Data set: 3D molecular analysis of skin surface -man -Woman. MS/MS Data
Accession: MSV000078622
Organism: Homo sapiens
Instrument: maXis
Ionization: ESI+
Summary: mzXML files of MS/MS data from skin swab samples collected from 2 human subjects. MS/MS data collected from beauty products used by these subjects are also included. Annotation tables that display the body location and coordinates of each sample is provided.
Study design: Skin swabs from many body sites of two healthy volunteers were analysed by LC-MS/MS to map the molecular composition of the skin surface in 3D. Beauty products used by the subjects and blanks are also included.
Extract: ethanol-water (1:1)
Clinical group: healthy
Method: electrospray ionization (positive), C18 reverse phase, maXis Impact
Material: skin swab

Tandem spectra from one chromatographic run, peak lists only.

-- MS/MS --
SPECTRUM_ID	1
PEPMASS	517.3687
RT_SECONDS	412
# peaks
517.3692 (100); 515.3489 (12); 451.3331 (11); 199.1161 (10); 124.0818 (9); 133.0893 (9); 515.3852 (9); 127.0276 (9); 155.0966 (9); 191.0225 (8)

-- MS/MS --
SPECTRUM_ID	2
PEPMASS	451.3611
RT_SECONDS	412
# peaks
451.3561 (100); 384.1941 (74); 383.1870 (63); 324.2267 (54); 132.1039 (51); 133.0801 (51); 255.2734 (51); 323.2261 (49); 115.0738 (48); 327.2293 (47)

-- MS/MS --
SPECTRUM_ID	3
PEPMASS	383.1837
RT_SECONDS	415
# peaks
381.3867 (100); 383.1841 (89); 191.8680 (36); 308.9767 (32); 381.3275 (31); 154.9332 (30); 207.1858 (30); 339.0489 (29); 381.2122 (28); 342.1819 (28)

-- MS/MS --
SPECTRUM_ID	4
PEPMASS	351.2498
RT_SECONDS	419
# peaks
351.2493 (100); 349.1837 (33); 259.1642 (27); 309.1934 (23); 129.0792 (22); 313.2893 (22); 193.0855 (21); 111.0450 (20); 295.2805 (20); 184.0730 (20)

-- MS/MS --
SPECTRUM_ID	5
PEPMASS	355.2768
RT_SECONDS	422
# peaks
355.2798 (100); 353.3014 (16); 314.3023 (15); 227.1224 (13); 187.0604 (11); 335.2263 (11); 316.1113 (10); 269.9294 (10); 295.2344 (10); 308.9623 (10)

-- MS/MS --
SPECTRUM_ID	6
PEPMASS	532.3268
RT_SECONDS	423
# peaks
532.3230 (100); 165.0868 (53); 405.2222 (53); 320.1577 (49); 273.0542 (47); 521.3185 (47); 78.9640 (45); 149.1007 (44); 99.1173 (42); 158.9568 (41)

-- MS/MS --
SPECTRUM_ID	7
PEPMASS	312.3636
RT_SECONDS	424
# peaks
312.3634 (100); 135.0504 (13); 249.2581 (10); 284.3027 (10); 146.1171 (10); 168.1979 (10); 243.0510 (10); 253.9712 (9); 310.3454 (9); 194.2097 (9)

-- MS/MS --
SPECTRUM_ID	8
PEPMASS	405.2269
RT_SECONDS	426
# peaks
325.2736 (100); 326.2806 (28); 155.1783 (19); 267.8766 (16); 182.7899 (16); 258.1877 (15); 239.1637 (14); 98.0661 (14); 405.2238 (14); 378.1792 (13)

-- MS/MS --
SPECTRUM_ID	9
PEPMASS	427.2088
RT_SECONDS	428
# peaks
427.2083 (100); 425.2891 (38); 425.3487 (34); 129.0543 (24); 366.8753 (22); 314.2706 (18); 162.8876 (16); 304.7407 (16); 217.1950 (15); 347.2510 (15)

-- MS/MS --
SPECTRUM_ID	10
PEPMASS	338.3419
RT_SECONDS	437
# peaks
223.2043 (100); 128.1131 (91); 184.1160 (79); 111.1182 (77); 293.2647 (77); 268.2675 (76); 321.3192 (73); 195.2316 (71); 199.1917 (64); 210.1406 (61)

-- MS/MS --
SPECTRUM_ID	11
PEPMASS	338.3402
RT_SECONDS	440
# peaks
338.3406 (100); 270.9801 (43); 297.9215 (36); 304.3067 (36); 114.0960 (33); 142.0776 (27); 268.2646 (27); 295.1867 (27); 336.2110 (27); 336.2767 (27)

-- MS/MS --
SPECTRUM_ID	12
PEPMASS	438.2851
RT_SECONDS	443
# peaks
438.2861 (100); 436.3513 (16); 352.8284 (14); 353.9732 (11); 210.1177 (11); 307.2646 (10); 399.7964 (10); 436.2607 (10); 400.3302 (10); 238.0479 (10)

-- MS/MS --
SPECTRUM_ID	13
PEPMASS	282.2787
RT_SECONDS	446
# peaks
243.2281 (100); 195.2236 (80); 154.0946 (63); 95.0818 (61); 153.1283 (61); 229.1998 (61); 266.2574 (58); 224.1810 (57); 115.0782 (56); 109.0991 (54)

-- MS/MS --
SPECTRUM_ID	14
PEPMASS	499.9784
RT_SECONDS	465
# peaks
499.9713 (100); 493.3108 (36); 489.4155 (34); 191.1795 (31); 199.1273 (31); 287.1795 (29); 265.1737 (27); 192.9915 (26); 148.9624 (24); 190.1653 (24)

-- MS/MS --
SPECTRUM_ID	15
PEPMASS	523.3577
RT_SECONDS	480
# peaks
523.3608 (100); 521.3535 (18); 497.0128 (5); 488.3065 (5); 412.3116 (4); 499.3275 (4); 181.1095 (4); 488.8492 (4); 520.5103 (4); 184.8893 (4)

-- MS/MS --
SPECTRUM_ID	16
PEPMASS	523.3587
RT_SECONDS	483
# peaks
523.3571 (100); 498.9629 (19); 521.1526 (18); 521.0603 (17); 521.2466 (17); 316.2249 (16); 214.1760 (14); 336.4010 (14); 381.2885 (14); 521.3621 (14)

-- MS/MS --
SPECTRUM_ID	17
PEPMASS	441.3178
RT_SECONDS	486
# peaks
441.3188 (100); 439.3378 (32); 313.9888 (29); 381.2929 (27); 421.3160 (24); 153.0612 (24); 186.8892 (20); 279.0694 (20); 408.7922 (20); 383.2044 (19)

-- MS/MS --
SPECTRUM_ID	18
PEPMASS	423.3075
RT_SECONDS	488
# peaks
423.3094 (100); 264.0150 (9); 99.0224 (9); 421.2179 (8); 285.9902 (8); 287.0817 (7); 249.1423 (7); 218.9173 (7); 255.0034 (6); 284.8168 (6)

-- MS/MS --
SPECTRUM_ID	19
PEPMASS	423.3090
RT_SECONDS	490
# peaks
423.3122 (100); 217.2010 (24); 405.3309 (23); 169.0510 (22); 339.2430 (22); 421.2994 (22); 185.7862 (21); 214.9864 (21); 383.3210 (19); 421.1565 (18)

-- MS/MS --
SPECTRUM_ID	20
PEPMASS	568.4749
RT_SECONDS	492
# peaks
327.2079 (100); 485.0931 (87); 511.3931 (82); 551.4591 (81); 548.0070 (79); 221.1371 (75); 540.3655 (64); 90.9781 (58); 184.8885 (57); 566.1941 (57)

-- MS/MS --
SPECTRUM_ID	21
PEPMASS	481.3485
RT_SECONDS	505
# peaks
481.3507 (100); 465.1357 (2); 173.0772 (2); 268.0594 (2); 244.1323 (2); 221.1342 (2); 397.1827 (2); 479.1896 (2); 479.3574 (2); 318.9024 (2)

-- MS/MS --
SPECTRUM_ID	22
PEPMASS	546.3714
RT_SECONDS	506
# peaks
546.3744 (100); 543.3782 (15); 544.3932 (13); 543.8567 (12); 312.3088 (12); 311.2901 (11); 543.2893 (11); 544.4260 (10); 182.0885 (10); 543.3711 (10)

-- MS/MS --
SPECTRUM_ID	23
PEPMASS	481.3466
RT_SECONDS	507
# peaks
481.3505 (100); 280.8438 (10); 237.8913 (10); 439.2346 (9); 241.9882 (9); 267.2517 (8); 447.6580 (8); 444.2496 (7); 355.1462 (7); 415.2753 (7)

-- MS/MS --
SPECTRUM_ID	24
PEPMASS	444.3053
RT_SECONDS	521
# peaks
444.3061 (100); 317.0956 (7); 441.3599 (7); 199.8496 (7); 351.2004 (6); 441.3136 (6); 243.9424 (6); 441.7781 (6); 309.9899 (5); 265.1864 (5)

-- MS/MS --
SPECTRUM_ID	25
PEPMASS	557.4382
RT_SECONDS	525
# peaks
557.4378 (100); 554.3737 (17); 553.8782 (11); 551.3378 (8); 554.4169 (8); 316.0865 (7); 284.8870 (7); 555.8846 (6); 448.2771 (6); 226.9526 (6)

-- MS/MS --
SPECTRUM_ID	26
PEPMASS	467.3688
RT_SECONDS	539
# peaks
467.3684 (100); 465.3340 (29); 465.8249 (29); 344.9193 (9); 299.8591 (8); 463.2027 (8); 270.9839 (8); 406.1212 (7); 409.3320 (7); 461.7262 (7)

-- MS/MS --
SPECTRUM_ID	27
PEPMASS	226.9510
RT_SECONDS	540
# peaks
158.9626 (100); 210.1326 (70); 140.9982 (64); 119.8906 (53); 162.1244 (51); 126.9695 (50); 158.1028 (50); 186.9842 (37); 197.0075 (36); 198.1088 (21)

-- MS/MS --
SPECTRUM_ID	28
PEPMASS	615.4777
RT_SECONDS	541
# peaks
615.4824 (100); 611.9683 (29); 611.9300 (15); 612.9736 (11); 612.4662 (10); 613.3473 (9); 594.4399 (8); 510.2874 (7); 612.9274 (7); 135.0066 (7)

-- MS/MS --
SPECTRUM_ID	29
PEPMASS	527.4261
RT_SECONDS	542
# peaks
527.4291 (100); 525.2939 (12); 268.9662 (4); 132.9861 (4); 202.1551 (4); 326.8735 (4); 155.0076 (3); 289.1559 (3); 371.4337 (3); 377.2169 (3)

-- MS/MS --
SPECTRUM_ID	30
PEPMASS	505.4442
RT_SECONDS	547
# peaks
505.4433 (100); 197.2272 (82); 255.2706 (70); 251.2054 (58); 313.3163 (58); 111.1226 (57); 310.0023 (56); 115.0790 (54); 226.9636 (54); 127.1465 (51)

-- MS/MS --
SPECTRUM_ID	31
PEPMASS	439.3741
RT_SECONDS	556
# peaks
437.3859 (100); 283.0254 (31); 436.3909 (30); 418.6984 (29); 347.1660 (28); 351.7091 (28); 372.2823 (28); 145.0711 (28); 275.2141 (28); 398.4742 (28)

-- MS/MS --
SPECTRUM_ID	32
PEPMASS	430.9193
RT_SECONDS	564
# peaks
226.9509 (100); 362.9247 (43); 294.9368 (35); 158.9652 (23); 429.1626 (22); 407.3001 (15); 428.2305 (14); 151.1123 (14); 240.1866 (13); 311.2998 (13)

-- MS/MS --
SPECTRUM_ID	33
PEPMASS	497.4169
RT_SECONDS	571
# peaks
497.4178 (100); 226.9516 (63); 494.5636 (33); 495.5696 (29); 362.9280 (14); 294.9420 (11); 369.1281 (9); 318.0678 (8); 321.9911 (8); 229.7455 (7)

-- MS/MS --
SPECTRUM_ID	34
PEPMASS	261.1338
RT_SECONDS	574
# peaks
261.1310 (100); 210.0513 (11); 259.1151 (10); 249.9185 (10); 165.8421 (10); 259.0807 (9); 171.7864 (6); 140.9931 (5); 193.8272 (5)

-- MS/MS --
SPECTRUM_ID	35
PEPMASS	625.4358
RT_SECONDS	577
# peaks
625.4399 (100); 226.9486 (9); 283.2637 (7); 542.0736 (7); 623.4561 (6); 270.9814 (6); 623.3591 (6); 233.1696 (6); 491.9460 (6); 622.5289 (6)

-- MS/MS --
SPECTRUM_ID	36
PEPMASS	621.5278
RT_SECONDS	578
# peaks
256.2705 (100); 141.1642 (95); 197.2212 (89); 255.2649 (88); 137.0116 (81); 313.3097 (75); 203.0443 (71); 619.7294 (66); 251.1926 (61); 618.4202 (61)

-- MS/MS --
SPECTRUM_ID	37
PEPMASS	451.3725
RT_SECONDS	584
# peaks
451.3777 (100); 381.2894 (31); 356.2313 (28); 133.9863 (27); 449.3696 (26); 163.8926 (23); 449.2001 (23); 178.1331 (23); 371.1689 (23); 314.9946 (21)

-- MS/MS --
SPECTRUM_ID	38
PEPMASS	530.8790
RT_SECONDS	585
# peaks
530.8828 (100); 527.4270 (46); 529.3144 (40); 226.9544 (25); 529.3698 (20); 353.0599 (16); 483.9445 (16); 528.8884 (16); 312.3047 (14); 392.9219 (14)

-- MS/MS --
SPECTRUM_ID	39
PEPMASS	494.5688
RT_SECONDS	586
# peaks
494.5669 (100); 270.3150 (18); 406.0674 (12); 158.9642 (11); 303.1441 (9); 433.2358 (9); 135.0037 (9); 81.9827 (9); 437.2299 (9); 486.9565 (8)

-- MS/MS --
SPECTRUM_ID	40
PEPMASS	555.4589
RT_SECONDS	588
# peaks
555.4586 (100); 552.4729 (36); 216.9223 (20); 352.8921 (20); 520.3151 (20); 552.6939 (19); 552.0391 (18); 553.4285 (18); 495.4258 (17); 226.9455 (16)

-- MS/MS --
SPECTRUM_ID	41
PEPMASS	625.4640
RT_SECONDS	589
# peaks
625.4642 (100); 420.8920 (12); 270.9841 (11); 623.3753 (11); 497.5513 (9); 430.9131 (9); 120.9893 (8); 216.9230 (8); 405.7526 (8); 447.2299 (7)

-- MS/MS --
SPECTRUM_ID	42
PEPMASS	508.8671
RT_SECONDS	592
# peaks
507.3323 (100); 508.8649 (78); 478.2535 (32); 422.9352 (30); 460.2302 (26); 497.3684 (26); 142.9377 (23); 429.3728 (23); 200.9458 (22); 288.2800 (22)

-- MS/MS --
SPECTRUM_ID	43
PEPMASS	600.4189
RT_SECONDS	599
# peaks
600.4224 (100); 226.9536 (18); 597.4375 (10); 570.3900 (9); 571.8977 (9); 552.4484 (8); 362.0821 (7); 532.9082 (7); 297.9365 (7); 566.8782 (7)

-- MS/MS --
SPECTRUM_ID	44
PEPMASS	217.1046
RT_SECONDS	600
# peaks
217.1055 (100); 164.0941 (14); 100.0152 (13); 215.0947 (10); 185.7946 (10); 163.9361 (8)

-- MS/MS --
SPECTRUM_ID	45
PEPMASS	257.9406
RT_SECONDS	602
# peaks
256.3033 (100); 256.2717 (46); 191.9810 (45); 212.0754 (44); 217.8878 (41); 196.0447 (37); 97.1009 (36); 209.9794 (36); 157.1032 (31); 217.9231 (31)

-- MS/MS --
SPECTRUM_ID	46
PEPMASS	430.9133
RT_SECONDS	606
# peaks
226.9503 (100); 158.9687 (20); 429.3118 (19); 311.3212 (16); 228.1224 (15); 147.0642 (14); 428.3619 (14); 363.9235 (13); 362.9481 (13); 294.9415 (12)
